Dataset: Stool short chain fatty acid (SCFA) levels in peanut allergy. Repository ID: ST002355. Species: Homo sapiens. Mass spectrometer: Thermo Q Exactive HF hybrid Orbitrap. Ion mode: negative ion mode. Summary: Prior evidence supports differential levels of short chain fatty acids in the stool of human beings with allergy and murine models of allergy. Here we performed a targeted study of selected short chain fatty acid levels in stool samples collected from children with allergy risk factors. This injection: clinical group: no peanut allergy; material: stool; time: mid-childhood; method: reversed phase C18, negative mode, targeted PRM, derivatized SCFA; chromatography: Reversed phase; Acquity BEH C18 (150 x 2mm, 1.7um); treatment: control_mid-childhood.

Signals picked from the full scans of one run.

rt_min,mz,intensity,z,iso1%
10.33,198.9662,3.7e3,-,-
10.34,369.1209,2.0e4,-,-
10.34,235.9904,8.9e3,-,-
10.34,363.8698,5.7e3,-,-
10.34,174.9964,5.7e3,-,-
10.34,196.8849,4.4e3,-,-
10.34,187.1335,5.0e3,-,-
10.34,365.8895,4.4e3,-,-
10.35,186.9335,4.0e3,-,-
10.35,425.1646,7.0e3,-,-
10.35,459.1347,4.7e3,-,-
10.35,353.1434,4.1e3,-,-
10.36,465.1512,1.5e4,1,36
10.36,387.1351,6.0e3,-,-
10.36,322.8936,4.5e3,-,-
10.36,339.1005,4.0e3,-,-
10.36,214.1073,4.0e3,-,-
10.36,259.8562,3.8e3,-,-
10.36,280.1306,7.5e3,-,-
10.36,388.8917,4.8e3,-,-
10.36,248.8907,4.2e3,-,-
10.36,357.1560,4.2e3,-,-
10.36,214.9090,3.9e3,-,-
10.37,315.1606,5.6e3,-,-
10.37,471.2428,3.8e3,-,-
10.37,250.1199,5.8e3,-,-
10.37,157.8714,5.7e3,-,-
10.37,199.9359,4.3e3,-,-
10.37,327.2180,3.8e3,-,-
10.38,215.0512,1.4e4,-,-
10.38,489.8715,4.4e3,-,-
10.39,252.8838,3.8e3,-,-
10.39,171.8314,6.7e3,-,-
10.39,263.9168,5.2e3,-,-
10.39,154.9320,4.0e3,-,-
10.39,196.9465,1.1e4,-,-
10.39,261.9195,6.5e3,-,-
10.39,371.1903,6.2e3,-,-
10.39,463.1382,6.0e3,-,-
10.39,261.1891,5.6e3,-,-
